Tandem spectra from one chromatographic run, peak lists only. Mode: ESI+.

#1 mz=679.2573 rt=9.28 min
101.0616, 2; 184.0755, 1; 243.0976, 1; 337.1082, 45; 338.1115, 9; 365.1402, 100; 366.1430, 24; 367.1464, 3; 676.4637, 15; 676.9653, 13; 677.4667, 8

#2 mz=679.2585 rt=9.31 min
101.0615, 5; 184.0748, 3; 243.0982, 1; 337.1086, 49; 338.1120, 10; 339.1145, 1; 365.1404, 100; 366.1437, 23; 367.1467, 3; 643.3014, 1; 676.4656, 6; 676.9695, 5; 677.4717, 4

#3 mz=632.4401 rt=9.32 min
99.0811, 1; 115.0770, 2; 117.0934, 1; 157.1244, 4; 175.1376, 1; 206.1461, 1; 215.1658, 1; 429.2857, 1; 487.3282, 1; 527.3611, 1; 611.4227, 1; 629.4177, 1; 629.7521, 1; 630.0841, 1; 630.4244, 1; 630.5126, 1; 632.4379, 100

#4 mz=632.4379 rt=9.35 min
81.0336, 1; 99.0821, 1; 115.0767, 1; 157.1241, 4; 215.1673, 1; 337.1054, 1; 371.2447, 1; 429.2892, 1; 611.4150, 1; 611.9124, 1; 629.4235, 1; 629.7527, 1; 630.0875, 1; 632.4367, 100

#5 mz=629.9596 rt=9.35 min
99.0821, 38; 115.0763, 22; 117.0943, 15; 157.1242, 100; 158.1281, 10; 175.1350, 14; 177.1212, 9; 206.1451, 9; 215.1679, 30; 233.1769, 10; 235.1638, 10; 353.2335, 13; 371.2432, 13; 429.2841, 14; 611.4180, 19; 626.4359, 16; 626.9447, 21; 627.4902, 13

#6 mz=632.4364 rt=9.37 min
99.0812, 1; 115.0763, 1; 157.1239, 3; 611.4136, 1; 629.4180, 1; 632.4368, 100

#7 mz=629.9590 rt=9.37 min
99.0820, 28; 115.0764, 12; 117.0912, 6; 157.1241, 100; 158.1270, 8; 175.1335, 7; 177.1216, 9; 206.1418, 8; 215.1664, 19; 233.1755, 6; 273.2084, 6; 353.2334, 6; 371.2426, 15; 429.2835, 12; 487.3327, 6; 611.4150, 21; 611.9116, 10; 627.4865, 8

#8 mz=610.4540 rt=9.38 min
59.0503, 8; 87.0447, 11; 89.0590, 9; 97.0671, 11; 99.0808, 39; 100.0837, 5; 101.0967, 7; 115.0762, 36; 117.0921, 100; 118.0928, 5; 157.1239, 58; 158.1247, 7; 175.1339, 61; 176.1375, 5; 233.1759, 22; 291.2188, 6; 337.1107, 5; 423.3706, 5

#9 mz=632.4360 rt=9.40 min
99.0817, 1; 115.0770, 1; 157.1236, 3; 215.1660, 1; 429.2854, 1; 611.4156, 1; 611.9107, 1; 632.4359, 100

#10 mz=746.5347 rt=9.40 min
99.0818, 17; 115.0760, 24; 117.0918, 100; 157.1058, 24; 157.1243, 33; 175.1348, 81; 186.1258, 33; 233.1761, 44; 313.2003, 19; 331.2127, 20; 389.2536, 61; 447.2952, 64; 505.3387, 46; 563.3802, 45; 621.4225, 45; 679.4638, 31; 737.5046, 27; 738.5134, 17

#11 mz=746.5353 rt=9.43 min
99.0809, 26; 115.0761, 39; 117.0918, 100; 157.1046, 23; 157.1248, 36; 175.1348, 75; 186.1268, 32; 233.1756, 54; 313.2011, 19; 331.2129, 31; 389.2543, 73; 447.2952, 83; 448.3010, 25; 505.3401, 69; 563.3823, 61; 621.4216, 50; 679.4678, 45; 737.5086, 35

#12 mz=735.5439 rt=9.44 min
87.0448, 34; 99.0808, 24; 108.0871, 59; 115.0765, 44; 117.0921, 100; 118.0952, 6; 137.1085, 29; 157.1233, 33; 159.1382, 8; 166.1313, 11; 175.1346, 80; 176.1366, 7; 184.0750, 12; 204.1572, 7; 233.1774, 31; 291.2189, 8; 309.2298, 12; 367.2773, 9

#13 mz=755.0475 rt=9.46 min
99.0802, 25; 115.0758, 42; 117.0917, 100; 157.1048, 31; 157.1237, 31; 175.1349, 90; 184.0757, 23; 186.1264, 39; 233.1778, 45; 371.2422, 23; 389.2531, 71; 447.2953, 81; 448.3032, 26; 505.3395, 77; 563.3798, 73; 621.4270, 74; 679.4656, 50; 737.5071, 45

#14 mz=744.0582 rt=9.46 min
115.0759, 64; 117.0916, 100; 157.1061, 32; 157.1234, 43; 175.1342, 86; 233.1762, 45; 313.2005, 31; 331.2114, 36; 389.2550, 77; 445.2792, 28; 447.2972, 94; 505.3382, 69; 561.3658, 32; 563.3804, 63; 621.4212, 45; 679.4647, 42; 737.5068, 33; 742.5018, 44

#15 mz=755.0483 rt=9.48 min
115.0757, 54; 117.0916, 100; 157.1048, 32; 157.1237, 44; 175.1347, 85; 184.0747, 33; 186.1252, 39; 233.1760, 55; 313.2026, 36; 331.2101, 44; 389.2534, 85; 445.2769, 31; 447.2971, 83; 505.3364, 78; 563.3813, 71; 621.4236, 52; 679.4669, 58; 737.5023, 35

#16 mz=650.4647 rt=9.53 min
81.0311, 1; 99.0815, 4; 115.0761, 3; 117.0913, 2; 157.1236, 16; 158.1268, 2; 175.1344, 2; 215.1644, 3; 295.1901, 1; 337.1074, 100; 338.1103, 16; 339.1136, 2; 353.2325, 2; 371.2433, 3; 411.2745, 1; 429.2839, 3; 487.3315, 1; 648.7598, 2

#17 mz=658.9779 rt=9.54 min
99.0811, 27; 115.0761, 14; 117.0904, 16; 157.1230, 100; 158.1270, 17; 175.1357, 10; 177.1228, 16; 206.1429, 12; 215.1661, 7; 273.2031, 12; 295.1872, 12; 371.2403, 14; 429.2856, 11; 487.3204, 8; 640.4336, 14; 655.4584, 15; 655.9591, 15; 656.4501, 9

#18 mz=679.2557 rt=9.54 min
99.0813, 1; 117.0919, 1; 157.1238, 3; 184.0735, 2; 243.1037, 1; 337.1070, 47; 338.1102, 9; 365.1389, 100; 366.1427, 22; 367.1434, 3; 677.4715, 3

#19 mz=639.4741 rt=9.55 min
59.0507, 5; 79.0677, 5; 81.0719, 6; 87.0430, 9; 99.0820, 39; 101.0983, 8; 115.0765, 47; 116.0805, 5; 117.0923, 100; 118.0954, 11; 157.1241, 63; 158.1247, 5; 175.1340, 43; 233.1771, 26; 325.2039, 29; 337.1095, 30; 637.4590, 7; 637.5223, 5

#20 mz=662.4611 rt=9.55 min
99.0815, 3; 115.0765, 2; 157.1237, 9; 158.1274, 2; 429.2828, 2; 640.4300, 2; 662.4599, 100

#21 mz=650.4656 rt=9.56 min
81.0315, 3; 99.0811, 10; 115.0763, 6; 117.0913, 4; 157.1241, 38; 158.1279, 4; 175.1343, 3; 177.1203, 2; 215.1665, 6; 233.1773, 3; 295.1914, 4; 337.1076, 100; 338.1112, 17; 353.2338, 4; 371.2442, 6; 411.2720, 3; 429.2859, 5; 487.3277, 4

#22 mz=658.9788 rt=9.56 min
99.0810, 24; 115.0762, 13; 117.0926, 11; 157.1239, 100; 158.1272, 11; 175.1343, 8; 177.1202, 13; 206.1399, 8; 215.1655, 19; 255.1564, 5; 273.2104, 8; 295.1913, 9; 353.2341, 6; 371.2450, 12; 429.2878, 13; 640.4319, 9; 655.4553, 7; 655.9572, 7

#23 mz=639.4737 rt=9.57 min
59.0514, 7; 87.0444, 6; 97.0657, 7; 99.0812, 28; 115.0768, 37; 117.0925, 100; 118.0948, 10; 157.1239, 63; 158.1259, 5; 159.1387, 4; 175.1337, 53; 176.1388, 6; 215.1654, 4; 233.1791, 25; 234.1779, 5; 291.2184, 5; 325.2018, 16; 337.1050, 15

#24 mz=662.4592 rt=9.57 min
99.0807, 2; 157.1244, 9; 215.1658, 2; 640.4344, 2; 640.9338, 2; 662.4596, 100

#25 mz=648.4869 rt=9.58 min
81.0312, 4; 99.0813, 17; 115.0760, 9; 117.0920, 6; 157.1241, 60; 158.1283, 5; 175.1348, 4; 215.1662, 10; 233.1765, 3; 295.1917, 5; 337.1070, 100; 338.1114, 11; 353.2320, 6; 371.2431, 10; 411.2744, 4; 429.2861, 10; 469.3183, 3; 487.3299, 4

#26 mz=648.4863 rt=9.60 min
81.0307, 4; 99.0811, 12; 115.0760, 5; 117.0910, 5; 157.1242, 50; 158.1275, 4; 215.1659, 8; 233.1767, 4; 295.1902, 4; 337.1079, 100; 338.1118, 13; 353.2339, 6; 371.2428, 8; 411.2747, 4; 429.2852, 8; 469.3167, 3; 487.3288, 4; 527.3583, 3

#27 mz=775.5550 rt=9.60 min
99.0811, 25; 115.0761, 25; 117.0915, 100; 157.1050, 33; 157.1238, 28; 175.1343, 83; 186.1266, 33; 233.1771, 51; 331.2119, 18; 371.2427, 18; 389.2532, 54; 447.2950, 59; 505.3382, 48; 563.3801, 46; 621.4216, 39; 622.4276, 18; 679.4659, 37; 737.5082, 23

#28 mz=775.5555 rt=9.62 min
99.0811, 19; 115.0761, 31; 117.0916, 100; 157.1061, 30; 157.1231, 35; 175.1348, 73; 186.1266, 31; 233.1761, 39; 313.1999, 22; 331.2113, 28; 371.2416, 21; 389.2534, 60; 447.2941, 76; 505.3384, 69; 563.3798, 55; 621.4222, 51; 679.4628, 40; 737.5045, 33

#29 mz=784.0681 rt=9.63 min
99.0815, 27; 115.0764, 32; 117.0921, 100; 157.1061, 40; 157.1221, 31; 175.1347, 70; 184.0751, 30; 186.1267, 51; 215.1475, 27; 233.1759, 45; 331.2117, 24; 389.2529, 51; 447.2949, 68; 505.3371, 67; 563.3800, 58; 621.4227, 52; 679.4672, 39; 737.5046, 36

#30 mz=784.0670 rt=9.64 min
99.0807, 27; 115.0758, 51; 117.0917, 100; 157.1053, 36; 157.1228, 29; 175.1342, 69; 184.0746, 35; 186.1258, 46; 215.1474, 26; 233.1767, 49; 331.2137, 33; 389.2538, 57; 447.2953, 89; 505.3362, 75; 563.3796, 69; 621.4231, 68; 679.4647, 53; 737.5033, 42

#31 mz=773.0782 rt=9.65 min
99.0811, 21; 115.0761, 64; 117.0918, 100; 157.1064, 27; 157.1219, 32; 175.1347, 90; 186.1257, 24; 233.1768, 42; 313.2016, 24; 331.2113, 25; 389.2535, 66; 447.2967, 80; 505.3374, 74; 563.3787, 50; 621.4211, 60; 679.4636, 45; 737.5063, 30; 771.5237, 34

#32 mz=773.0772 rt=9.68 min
99.0811, 16; 115.0755, 41; 117.0916, 57; 157.1044, 17; 157.1225, 19; 175.1345, 46; 186.1250, 14; 233.1767, 20; 313.1992, 14; 331.2129, 16; 389.2528, 46; 447.2982, 45; 505.3380, 44; 563.3792, 43; 621.4235, 34; 679.4619, 30; 737.5042, 22; 771.5234, 100

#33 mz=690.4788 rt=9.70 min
87.0461, 1; 99.0789, 1; 115.0753, 3; 117.0920, 3; 131.1070, 1; 157.1240, 8; 175.1374, 1; 177.1192, 2; 219.1640, 1; 233.1768, 1; 337.1058, 2; 429.2880, 2; 669.4583, 1; 687.5411, 1; 688.1324, 4; 688.4622, 3; 688.7927, 2; 690.4769, 100

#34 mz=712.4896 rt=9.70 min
81.0328, 2; 99.0804, 3; 108.0868, 3; 115.0760, 2; 117.0925, 4; 137.1075, 2; 147.1059, 2; 157.1231, 9; 173.1172, 2; 175.1313, 2; 215.1667, 2; 233.1754, 2; 337.1047, 3; 365.1379, 2; 366.1421, 4; 367.1416, 3; 679.4818, 2; 712.4910, 100

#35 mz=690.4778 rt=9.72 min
81.0309, 1; 99.0812, 2; 115.0750, 1; 117.0937, 1; 157.1243, 6; 175.1317, 1; 177.1199, 1; 206.1410, 1; 215.1654, 1; 233.1774, 1; 353.2299, 1; 371.2437, 1; 429.2808, 1; 688.4687, 1; 690.4770, 100

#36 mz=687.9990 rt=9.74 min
99.0810, 26; 115.0754, 13; 117.0926, 15; 157.1233, 100; 158.1269, 16; 175.1368, 8; 177.1201, 14; 206.1428, 14; 215.1673, 26; 235.1633, 10; 273.2074, 12; 295.1860, 7; 371.2429, 13; 429.2859, 16; 669.4508, 11; 684.4788, 18; 684.9766, 22; 685.4850, 10

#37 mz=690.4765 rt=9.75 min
99.0815, 1; 115.0759, 1; 157.1239, 5; 158.1260, 1; 177.1209, 1; 206.1412, 1; 215.1664, 1; 371.2409, 1; 429.2839, 1; 669.4498, 1; 669.9597, 1; 690.4765, 100

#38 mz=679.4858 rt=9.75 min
99.0801, 13; 115.0757, 7; 117.0913, 6; 157.1237, 66; 158.1265, 8; 175.1340, 7; 177.1205, 4; 215.1656, 11; 233.1767, 6; 295.1909, 4; 337.1072, 41; 338.1098, 11; 353.2315, 7; 365.1380, 100; 366.1412, 23; 371.2410, 9; 429.2856, 11; 487.3259, 5

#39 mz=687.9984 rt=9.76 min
81.0329, 9; 99.0809, 21; 115.0763, 14; 117.0908, 7; 157.1238, 100; 158.1281, 12; 175.1359, 7; 177.1210, 14; 206.1408, 16; 215.1660, 25; 235.1618, 7; 371.2424, 12; 429.2870, 14; 487.3260, 9; 669.4536, 7; 669.9534, 8; 684.4775, 7; 684.9800, 15

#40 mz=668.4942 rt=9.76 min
59.0502, 7; 81.0709, 7; 87.0444, 9; 97.0648, 7; 99.0809, 39; 101.0955, 8; 115.0763, 38; 117.0915, 100; 118.0937, 7; 157.1235, 66; 158.1275, 9; 159.1390, 6; 175.1342, 54; 176.1372, 7; 233.1765, 23; 337.1024, 6; 365.1366, 13; 665.4627, 7

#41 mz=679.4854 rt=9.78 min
81.0313, 7; 99.0806, 23; 115.0761, 10; 117.0915, 10; 157.1236, 86; 158.1262, 8; 215.1658, 14; 233.1775, 5; 295.1891, 8; 337.1065, 44; 338.1099, 9; 353.2326, 8; 365.1384, 100; 366.1416, 21; 371.2422, 13; 411.2765, 5; 429.2827, 12; 487.3266, 6

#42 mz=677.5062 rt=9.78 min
81.0317, 6; 99.0807, 23; 115.0757, 11; 117.0917, 8; 157.1237, 79; 158.1274, 6; 175.1342, 6; 177.1207, 5; 215.1655, 13; 295.1901, 8; 337.1067, 52; 338.1112, 7; 353.2336, 9; 365.1387, 100; 366.1414, 18; 371.2433, 12; 429.2867, 13; 487.3261, 7

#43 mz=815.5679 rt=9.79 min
99.0817, 1; 117.0922, 5; 157.1043, 1; 157.1249, 1; 175.1338, 3; 186.1248, 3; 215.1470, 1; 233.1763, 3; 291.2204, 1; 331.2077, 1; 389.2540, 3; 447.2971, 3; 505.3381, 3; 563.3804, 3; 621.4200, 3; 679.4617, 2; 737.5095, 2; 815.5677, 100

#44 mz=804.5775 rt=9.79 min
115.0764, 25; 117.0916, 100; 157.1051, 27; 157.1231, 36; 175.1348, 82; 186.1249, 21; 233.1755, 47; 313.2004, 19; 331.2112, 24; 389.2526, 53; 447.2944, 62; 448.2989, 18; 505.3364, 49; 563.3796, 45; 621.4229, 32; 679.4603, 42; 737.5073, 30; 795.5489, 22

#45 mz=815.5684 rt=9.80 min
99.0807, 1; 115.0749, 1; 117.0916, 5; 157.1054, 2; 157.1243, 2; 175.1339, 3; 186.1254, 2; 215.1475, 1; 233.1771, 2; 389.2540, 2; 447.2956, 4; 505.3390, 3; 563.3785, 3; 621.4208, 3; 679.4659, 3; 737.5050, 2; 795.5454, 1; 815.5676, 100

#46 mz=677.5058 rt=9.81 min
99.0809, 16; 115.0758, 7; 117.0904, 6; 157.1234, 59; 158.1274, 7; 175.1344, 4; 215.1656, 9; 295.1882, 4; 337.1069, 48; 338.1091, 8; 353.2286, 4; 365.1390, 100; 366.1421, 20; 371.2445, 6; 411.2742, 4; 429.2831, 10; 469.3163, 4; 487.3255, 5

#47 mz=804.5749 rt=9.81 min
99.0811, 23; 115.0762, 30; 117.0918, 100; 157.1063, 27; 157.1231, 31; 175.1343, 72; 186.1255, 36; 233.1766, 41; 313.2017, 28; 389.2519, 49; 447.2967, 71; 448.2991, 19; 505.3383, 65; 563.3786, 49; 621.4224, 49; 679.4639, 36; 737.5071, 27; 795.5480, 22

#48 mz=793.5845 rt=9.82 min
87.0447, 33; 97.0659, 8; 99.0814, 33; 108.0868, 67; 115.0766, 39; 117.0918, 86; 118.0940, 10; 137.1075, 35; 157.1234, 37; 166.1303, 17; 175.1340, 100; 195.1519, 9; 233.1772, 43; 234.1782, 8; 291.2218, 14; 309.2259, 10; 367.2703, 12; 425.3125, 9

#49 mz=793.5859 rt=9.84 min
87.0452, 47; 99.0814, 39; 101.0964, 9; 108.0865, 61; 115.0761, 46; 117.0920, 100; 137.1072, 33; 157.1232, 40; 159.1383, 9; 166.1287, 20; 173.1188, 13; 175.1344, 85; 176.1374, 11; 233.1762, 49; 291.2200, 10; 309.2294, 9; 367.2701, 15; 425.3159, 10

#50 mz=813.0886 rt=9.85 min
115.0765, 37; 117.0912, 86; 157.1065, 39; 157.1218, 43; 175.1343, 93; 186.1261, 64; 233.1771, 51; 244.1687, 29; 313.1998, 37; 389.2536, 70; 447.2961, 80; 505.3363, 100; 563.3796, 92; 564.3843, 31; 621.4224, 81; 679.4630, 62; 737.5021, 55; 795.5436, 45

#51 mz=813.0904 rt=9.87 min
99.0814, 39; 115.0756, 47; 117.0911, 100; 157.1061, 46; 157.1223, 40; 175.1335, 61; 186.1251, 49; 233.1751, 54; 313.1964, 36; 331.2105, 34; 389.2526, 75; 447.2964, 72; 505.3364, 73; 563.3793, 80; 621.4210, 70; 679.4644, 61; 737.5055, 35; 795.5497, 32

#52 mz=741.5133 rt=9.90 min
99.0803, 4; 115.0767, 5; 117.0915, 10; 157.1227, 10; 175.1329, 10; 186.1276, 7; 233.1781, 6; 380.2480, 4; 389.2545, 4; 409.2726, 4; 438.2878, 7; 447.2946, 5; 467.8173, 5; 496.3334, 5; 505.3346, 5; 525.3472, 5; 554.8834, 4; 741.5111, 100

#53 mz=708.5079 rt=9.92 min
99.0813, 15; 115.0763, 6; 117.0916, 8; 157.1237, 52; 158.1260, 6; 175.1337, 7; 177.1187, 6; 215.1662, 10; 233.1770, 5; 295.1895, 3; 313.1999, 3; 353.2332, 3; 365.1384, 100; 366.1412, 25; 371.2444, 5; 429.2867, 7; 487.3263, 4; 527.3525, 3

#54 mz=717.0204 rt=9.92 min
99.0812, 21; 115.0759, 13; 117.0916, 21; 157.1236, 100; 158.1267, 7; 175.1338, 16; 177.1195, 14; 206.1431, 11; 215.1685, 16; 216.1712, 8; 233.1786, 13; 295.1886, 7; 371.2458, 7; 429.2820, 17; 698.4711, 8; 713.4966, 16; 714.0012, 16; 714.4964, 12

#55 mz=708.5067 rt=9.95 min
99.0812, 23; 115.0761, 12; 117.0919, 12; 157.1236, 100; 158.1278, 10; 175.1344, 6; 177.1200, 10; 215.1659, 21; 233.1751, 7; 273.2080, 6; 295.1891, 7; 353.2304, 8; 365.1385, 72; 366.1393, 15; 371.2436, 13; 411.2754, 8; 429.2831, 15; 487.3282, 6

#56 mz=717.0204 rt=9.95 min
81.0322, 7; 99.0810, 30; 115.0758, 12; 117.0924, 10; 157.1235, 100; 158.1274, 9; 175.1354, 8; 177.1212, 13; 206.1421, 12; 215.1663, 23; 233.1770, 7; 235.1620, 8; 273.2068, 8; 371.2386, 11; 429.2845, 11; 713.4915, 7; 713.9975, 16; 714.4929, 7

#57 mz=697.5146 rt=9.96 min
87.0442, 7; 99.0809, 30; 101.0957, 6; 115.0756, 46; 116.0825, 7; 117.0914, 100; 118.0952, 14; 157.1236, 76; 175.1345, 70; 176.1414, 9; 233.1724, 19; 264.2713, 53; 282.2826, 7; 291.2168, 8; 337.1087, 7; 520.5171, 10; 694.9745, 6; 695.4664, 7

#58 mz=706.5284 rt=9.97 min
99.0812, 24; 115.0755, 13; 117.0914, 16; 157.1236, 100; 158.1274, 11; 175.1351, 7; 177.1201, 10; 215.1660, 20; 233.1761, 11; 295.1918, 8; 353.2293, 7; 365.1372, 77; 366.1418, 12; 371.2410, 13; 411.2744, 7; 429.2857, 14; 487.3284, 8; 527.3588, 6

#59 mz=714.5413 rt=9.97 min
81.0312, 6; 99.0807, 23; 115.0758, 14; 117.0929, 15; 157.1234, 100; 158.1265, 8; 175.1334, 11; 177.1212, 11; 206.1421, 9; 215.1657, 21; 233.1738, 6; 235.1627, 7; 273.2092, 7; 353.2306, 7; 371.2433, 16; 429.2835, 13; 487.3252, 10; 712.4843, 10

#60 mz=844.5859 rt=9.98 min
115.0765, 2; 117.0918, 5; 157.1050, 2; 175.1335, 4; 186.1258, 4; 233.1788, 3; 244.1672, 2; 331.2113, 2; 337.1078, 2; 389.2503, 4; 447.2950, 4; 505.3327, 2; 563.3766, 3; 621.4261, 3; 679.4634, 3; 737.5056, 2; 795.5504, 2; 844.5878, 100

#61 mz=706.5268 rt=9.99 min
81.0322, 11; 99.0808, 34; 115.0751, 13; 117.0922, 15; 157.1233, 100; 158.1274, 10; 175.1336, 9; 177.1199, 10; 215.1658, 17; 255.1588, 6; 295.1920, 8; 353.2325, 8; 365.1384, 84; 366.1417, 15; 371.2410, 14; 429.2844, 15; 487.3239, 9; 527.3537, 6

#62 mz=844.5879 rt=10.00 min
99.0810, 2; 117.0922, 5; 157.1053, 2; 157.1218, 2; 175.1340, 4; 186.1254, 4; 215.1464, 2; 233.1749, 3; 313.2003, 2; 389.2551, 3; 447.2935, 4; 505.3366, 3; 563.3811, 3; 621.4236, 3; 679.4667, 3; 737.5056, 2; 795.5507, 2; 844.5881, 100

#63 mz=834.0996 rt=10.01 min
99.0811, 28; 115.0756, 42; 117.0916, 100; 157.1051, 26; 157.1238, 38; 175.1342, 98; 186.1260, 33; 233.1760, 67; 331.2129, 26; 389.2518, 59; 447.2945, 62; 505.3374, 62; 563.3793, 69; 621.4201, 53; 679.4625, 52; 737.5092, 46; 738.5112, 21; 795.5453, 30

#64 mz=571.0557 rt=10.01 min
117.0897, 6; 174.0726, 5; 175.0707, 3; 203.0938, 6; 204.0944, 3; 209.0333, 3; 232.1127, 3; 247.0497, 4; 249.0672, 6; 251.0600, 3; 262.1332, 3; 307.1086, 3; 365.1464, 3; 389.2524, 3; 447.2942, 5; 505.3354, 3; 563.3802, 3; 571.0558, 100

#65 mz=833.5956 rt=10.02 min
99.0813, 32; 115.0757, 33; 117.0918, 100; 157.1052, 27; 157.1225, 34; 175.1338, 67; 186.1264, 30; 233.1770, 48; 313.2000, 19; 331.2126, 26; 389.2531, 57; 447.2952, 64; 505.3377, 63; 563.3814, 53; 621.4221, 45; 679.4621, 38; 737.5058, 40; 795.5483, 25

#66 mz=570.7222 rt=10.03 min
117.0905, 3; 174.0737, 7; 175.0718, 5; 183.0800, 2; 203.0949, 11; 207.0153, 2; 232.1158, 3; 247.0486, 4; 249.0604, 5; 251.0592, 2; 261.1336, 4; 307.1104, 2; 331.2163, 2; 365.1462, 4; 423.1871, 2; 563.3788, 3; 568.4970, 4; 570.7222, 100

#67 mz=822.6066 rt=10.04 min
87.0446, 27; 99.0817, 28; 108.0867, 69; 115.0761, 53; 117.0922, 100; 137.1076, 26; 157.1237, 45; 166.1291, 21; 175.1341, 90; 176.1380, 11; 204.1559, 9; 233.1765, 44; 291.2170, 9; 337.1075, 8; 367.2698, 9; 425.3133, 8; 818.8862, 8; 819.2154, 10

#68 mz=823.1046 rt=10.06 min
87.0448, 38; 99.0802, 21; 101.0969, 13; 108.0865, 69; 115.0763, 43; 117.0923, 100; 118.0951, 12; 137.1089, 36; 157.1235, 46; 159.1383, 12; 166.1290, 15; 175.1335, 74; 233.1761, 47; 309.2278, 16; 367.2712, 12; 425.3087, 13; 819.2176, 10; 819.8889, 10

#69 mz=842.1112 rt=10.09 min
99.0816, 38; 115.0763, 48; 117.0915, 100; 157.1054, 38; 157.1235, 42; 175.1327, 96; 186.1243, 68; 215.1466, 36; 233.1783, 57; 389.2570, 53; 447.2939, 100; 505.3362, 82; 563.3710, 61; 621.4207, 89; 679.4670, 76; 680.4681, 43; 737.5034, 65; 795.5460, 40

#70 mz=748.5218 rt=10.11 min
99.0814, 2; 115.0760, 3; 117.0920, 4; 157.1232, 9; 175.1355, 4; 177.1188, 2; 206.1414, 3; 215.1643, 2; 233.1767, 2; 371.2442, 2; 744.8503, 22; 745.1843, 44; 745.4396, 2; 745.5186, 34; 745.8534, 15; 746.1886, 7; 746.5186, 3; 748.5189, 100

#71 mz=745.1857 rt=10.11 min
99.0806, 7; 115.0750, 7; 117.0908, 15; 157.1230, 30; 175.1336, 11; 206.1409, 7; 215.1651, 8; 233.1757, 7; 313.2018, 7; 371.2440, 8; 438.2917, 8; 447.2915, 7; 621.4162, 6; 679.4619, 7; 737.5020, 9; 742.5174, 6; 743.0166, 7; 745.1841, 100

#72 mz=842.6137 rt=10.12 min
99.0820, 30; 115.0769, 48; 117.0906, 100; 157.1052, 42; 175.1346, 88; 186.1257, 77; 233.1751, 47; 331.2108, 26; 389.2552, 72; 447.2967, 68; 505.3362, 60; 506.3355, 24; 563.3817, 55; 564.3889, 25; 621.4149, 60; 679.4645, 53; 737.5021, 52; 795.5479, 27

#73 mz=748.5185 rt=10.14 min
99.0805, 2; 115.0766, 1; 117.0918, 1; 157.1236, 9; 158.1285, 1; 175.1353, 1; 177.1195, 1; 206.1411, 2; 215.1651, 2; 235.1618, 1; 353.2340, 1; 744.8484, 10; 745.1847, 18; 745.5178, 14; 745.8517, 7; 746.1868, 4; 746.5135, 1; 748.5185, 100

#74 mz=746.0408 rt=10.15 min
99.0809, 43; 115.0761, 24; 117.0916, 34; 157.1232, 100; 158.1260, 17; 175.1331, 14; 177.1212, 14; 206.1415, 18; 215.1652, 32; 233.1767, 18; 273.2083, 13; 371.2378, 11; 409.2720, 12; 429.2823, 15; 438.2916, 13; 447.2976, 14; 737.5084, 12; 742.5151, 12

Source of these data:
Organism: Homo sapiens
MS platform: maXis
Study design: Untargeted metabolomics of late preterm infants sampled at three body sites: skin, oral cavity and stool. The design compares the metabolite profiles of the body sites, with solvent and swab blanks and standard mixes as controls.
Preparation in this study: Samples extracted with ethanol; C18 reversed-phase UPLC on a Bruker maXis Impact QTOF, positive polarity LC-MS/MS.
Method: C18 RP-UPLC maXis Impact positive mode
Material: oral cavity swab
Clinical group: healthy late preterm infant
